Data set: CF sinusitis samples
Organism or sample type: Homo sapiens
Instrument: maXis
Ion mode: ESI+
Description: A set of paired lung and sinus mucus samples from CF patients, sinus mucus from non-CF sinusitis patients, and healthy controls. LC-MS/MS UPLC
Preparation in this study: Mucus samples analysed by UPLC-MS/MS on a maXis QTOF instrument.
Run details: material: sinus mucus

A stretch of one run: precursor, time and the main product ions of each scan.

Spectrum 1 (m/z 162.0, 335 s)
89.0 61
104.0 38
107.0 43
107.1 74
116.0 46
116.9 59
120.1 50
124.9 46
125.0 63
134.0 61
134.0 54
134.1 50
134.9 45
135.1 49
136.9 100
146.1 44
146.1 53
148.1 40
149.1 48
157.0 40
159.0 54
160.0 67

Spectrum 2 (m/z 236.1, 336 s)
99.0 43
105.0 16
105.1 15
107.1 69
108.1 12
111.0 36
111.0 13
119.1 21
123.0 16
125.0 29
127.0 15
127.0 11
129.0 16
135.1 100
136.1 14
137.0 14
140.0 17
141.0 13
155.0 31
161.0 13
167.0 18
193.5 11

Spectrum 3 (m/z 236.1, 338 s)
96.5 11
99.0 25
105.1 13
107.1 79
111.0 30
113.0 13
114.0 17
115.0 10
119.1 32
123.0 11
123.5 10
125.0 10
135.1 100
136.1 20
141.0 12
143.0 15
156.0 17
161.0 13
163.1 12
173.0 15
227.1 11
233.1 13

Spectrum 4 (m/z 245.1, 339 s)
99.0 16
107.1 75
111.0 53
113.0 18
114.0 9
119.1 23
124.0 10
125.0 13
129.0 16
133.1 15
135.1 100
136.1 9
141.0 32
155.0 12
159.0 14
169.1 15
172.1 14
178.1 10
181.1 9
185.0 11
209.0 9
233.0 11

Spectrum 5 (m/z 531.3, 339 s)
99.8 8
105.1 8
111.0 8
117.1 7
119.1 100
120.1 15
133.1 28
135.1 12
171.1 8
243.1 8
263.1 29
300.1 15
320.9 8
322.1 9
331.1 7
360.9 7
370.6 7
384.9 9
415.6 8
437.2 11
475.2 7
528.6 8

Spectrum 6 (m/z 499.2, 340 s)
99.0 15
125.0 66
143.0 28
161.0 16
185.0 43
203.0 23
233.0 14
235.1 17
251.1 18
265.1 19
277.1 36
293.1 14
319.1 17
365.1 20
412.5 13
437.2 100
438.2 36
453.2 56
460.5 13
471.2 36
472.2 18
499.2 21

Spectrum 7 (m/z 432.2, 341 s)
107.1 20
113.0 14
119.1 100
125.0 19
133.1 23
135.1 84
144.0 17
147.1 25
153.0 25
166.0 62
167.5 14
171.7 15
175.0 14
176.1 14
185.0 19
203.0 17
237.9 17
257.0 19
259.1 23
294.9 15
300.9 16
319.1 14

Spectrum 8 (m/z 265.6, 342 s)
99.0 36
107.1 55
120.0 31
135.0 31
135.1 100
138.0 27
140.0 27
143.0 27
147.0 37
155.0 62
156.0 49
160.0 30
160.6 29
169.1 71
178.1 74
181.1 30
185.0 44
187.1 26
189.9 26
203.0 35
224.9 29
234.1 31

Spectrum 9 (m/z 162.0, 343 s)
89.0 49
98.0 56
98.0 48
101.0 35
102.0 52
104.0 49
105.1 41
107.0 63
111.0 62
120.9 46
122.0 47
125.0 57
134.0 47
134.5 38
134.9 37
135.1 60
137.1 37
138.9 77
143.0 100
144.1 47
148.1 54
155.0 47

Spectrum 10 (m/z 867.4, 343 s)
101.1 17
159.1 35
184.1 21
187.1 26
187.1 25
195.0 21
201.1 30
382.8 27
437.2 42
453.2 100
454.2 95
455.2 21
455.2 20
538.2 22
654.7 20
684.4 29
719.6 25
733.3 28
734.3 23
738.7 25
747.2 18
755.0 23

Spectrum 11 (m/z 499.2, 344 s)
86.9 37
143.0 46
159.1 34
163.0 34
209.2 40
259.1 33
260.9 44
298.8 34
302.9 42
318.1 34
318.9 36
325.1 36
349.9 39
351.4 41
370.8 55
404.9 35
413.5 46
414.9 35
434.8 41
437.2 100
438.2 57
453.2 37

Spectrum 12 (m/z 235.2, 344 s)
132.0 55
137.9 42
148.1 39
156.9 57
164.9 57
168.9 38
172.9 38
174.9 55
180.9 44
182.9 45
183.9 70
184.4 58
191.0 41
191.9 51
198.9 100
201.0 54
201.9 48
202.0 38
210.0 43
218.9 38
219.9 72
230.9 44

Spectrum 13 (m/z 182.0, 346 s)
91.1 46
97.0 46
98.0 47
99.0 45
100.9 46
102.0 52
103.0 41
105.0 43
108.1 44
110.1 43
116.9 98
117.0 48
122.1 45
122.9 67
123.3 41
128.1 46
134.9 100
153.0 52
159.0 98
161.0 38
171.0 51
177.0 65

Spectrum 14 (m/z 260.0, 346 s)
132.9 28
134.9 41
144.0 22
158.4 35
158.9 27
183.0 26
185.0 23
194.9 26
195.9 24
198.9 82
200.9 79
201.9 26
205.1 25
216.9 24
218.9 34
232.9 26
234.9 50
236.9 100
239.0 24
252.9 23
255.0 95
256.0 24

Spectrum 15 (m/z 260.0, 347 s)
91.1 13
124.1 13
134.0 15
162.7 16
167.9 16
185.6 18
189.9 21
194.9 15
200.9 33
212.9 19
215.0 14
216.9 27
217.9 15
218.9 36
220.9 15
232.4 14
234.9 35
236.9 100
238.9 23
241.4 18
250.9 14
260.2 15

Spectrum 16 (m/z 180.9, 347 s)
96.9 41
122.9 84
127.0 44
132.0 66
132.1 47
134.2 14
134.9 54
136.9 53
139.0 100
141.0 95
142.0 37
151.0 51
151.0 51
153.0 49
157.0 49
159.0 47
175.0 34
177.0 84
177.1 32

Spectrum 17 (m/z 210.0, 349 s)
98.0 25
119.0 24
121.1 22
122.0 28
122.9 44
132.9 23
134.0 100
141.0 22
143.0 27
151.0 26
154.0 24
158.9 21
159.0 45
173.0 25
175.0 31
177.0 27
178.0 34
187.0 23
191.9 27
194.9 22
196.9 28
198.7 24

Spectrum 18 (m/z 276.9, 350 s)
89.2 50
100.0 57
107.1 49
125.0 64
128.9 56
133.1 50
134.9 100
135.1 59
136.9 58
142.0 63
181.0 52
181.6 50
184.9 53
194.9 53
203.9 56
207.0 55
223.9 69
235.0 49
237.0 50
246.9 60
252.9 49
255.0 50

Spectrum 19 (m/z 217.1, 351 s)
129.0 40
143.9 43
147.0 37
148.9 47
157.0 55
165.0 42
167.5 53
168.0 53
171.0 42
172.0 100
173.9 47
175.0 53
177.9 50
182.0 50
183.0 38
184.0 74
191.9 38
194.9 41
194.9 54
195.1 38
200.9 50
214.4 42

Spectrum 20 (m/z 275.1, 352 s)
99.0 42
100.0 42
103.1 33
107.1 77
131.5 36
135.1 100
136.1 45
141.0 85
147.0 36
148.9 32
149.4 41
169.1 56
173.0 35
189.0 76
194.9 41
195.9 34
207.0 47
218.9 33
231.9 40
232.9 33
235.0 44
239.9 33

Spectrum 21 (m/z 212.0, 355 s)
100.0 52
125.0 48
129.0 43
134.0 95
134.0 48
134.5 48
135.9 77
143.0 48
143.0 53
146.0 48
159.0 83
167.0 53
173.0 58
177.0 58
185.5 50
187.0 73
193.9 51
194.0 53
194.9 100
195.9 48
199.1 50
201.0 62

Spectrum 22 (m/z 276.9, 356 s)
98.0 56
99.0 54
134.9 91
158.9 49
172.9 51
176.9 100
177.9 60
186.9 59
193.4 55
194.9 49
198.9 51
199.9 50
200.9 56
205.0 53
216.5 50
218.9 50
221.1 54
221.9 68
231.4 48
231.9 49
235.0 74
250.9 50

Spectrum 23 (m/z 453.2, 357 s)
139.0 17
201.1 17
223.6 19
239.1 17
253.9 19
289.9 21
294.4 19
298.9 17
320.9 20
327.9 18
329.8 18
336.9 21
341.2 25
352.9 17
355.1 16
357.9 17
364.9 17
367.2 16
373.1 17
380.4 16
434.5 21
451.2 100

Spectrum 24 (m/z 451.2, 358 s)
185.0 9
198.1 8
233.1 9
302.9 9
303.1 13
309.3 12
324.2 8
327.9 11
330.8 10
330.9 9
335.9 11
344.8 9
348.4 12
350.9 10
368.8 8
368.9 10
368.9 12
369.9 9
391.2 10
445.7 10
448.9 10
451.2 100

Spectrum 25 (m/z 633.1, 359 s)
107.1 46
185.6 47
329.2 29
333.4 47
350.9 28
424.8 41
430.8 39
435.0 30
437.2 40
451.2 34
458.0 45
461.8 33
486.2 30
519.8 42
526.8 29
540.8 30
545.5 35
548.8 31
583.8 29
585.0 30
586.9 35
633.1 100

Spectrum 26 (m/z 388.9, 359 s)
109.1 63
264.9 55
288.6 63
291.9 56
294.9 55
295.9 57
298.3 62
301.9 100
302.9 58
315.3 67
325.5 61
330.4 78
334.6 61
337.9 90
343.1 69
343.1 58
344.1 68
349.5 58
352.9 54
359.9 57
361.4 60
370.9 81

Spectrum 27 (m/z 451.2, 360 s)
175.1 12
275.0 12
276.9 13
283.4 12
296.9 12
302.8 12
303.1 13
322.9 12
323.2 12
325.3 12
330.9 15
334.9 15
337.9 13
349.7 17
352.9 20
353.1 15
356.9 12
366.9 12
373.9 14
382.9 12
385.9 13
451.2 100

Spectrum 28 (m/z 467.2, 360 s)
127.0 42
196.6 47
230.9 53
260.9 35
261.4 41
284.8 44
285.3 39
294.9 41
300.9 41
315.5 39
334.9 100
339.8 37
340.9 38
342.2 40
353.9 38
354.9 46
368.9 49
370.9 37
390.9 38
402.8 43
405.2 35
407.2 43

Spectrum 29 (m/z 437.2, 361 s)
101.0 20
194.1 25
203.0 20
275.1 21
298.9 19
303.1 41
306.1 20
313.8 21
318.9 20
321.8 19
323.9 23
329.9 20
332.2 23
350.9 20
362.3 23
367.2 24
397.4 22
403.8 21
411.4 21
420.9 20
422.0 20
437.2 100

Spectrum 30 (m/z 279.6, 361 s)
129.5 100
138.5 96
166.5 45
180.0 44
184.1 95
193.0 48
193.9 45
200.9 47
203.9 43
213.9 58
218.9 47
221.2 42
223.9 62
227.0 43
230.9 45
232.4 55
238.0 58
240.1 44
247.0 48
250.1 59
255.0 51
260.0 49
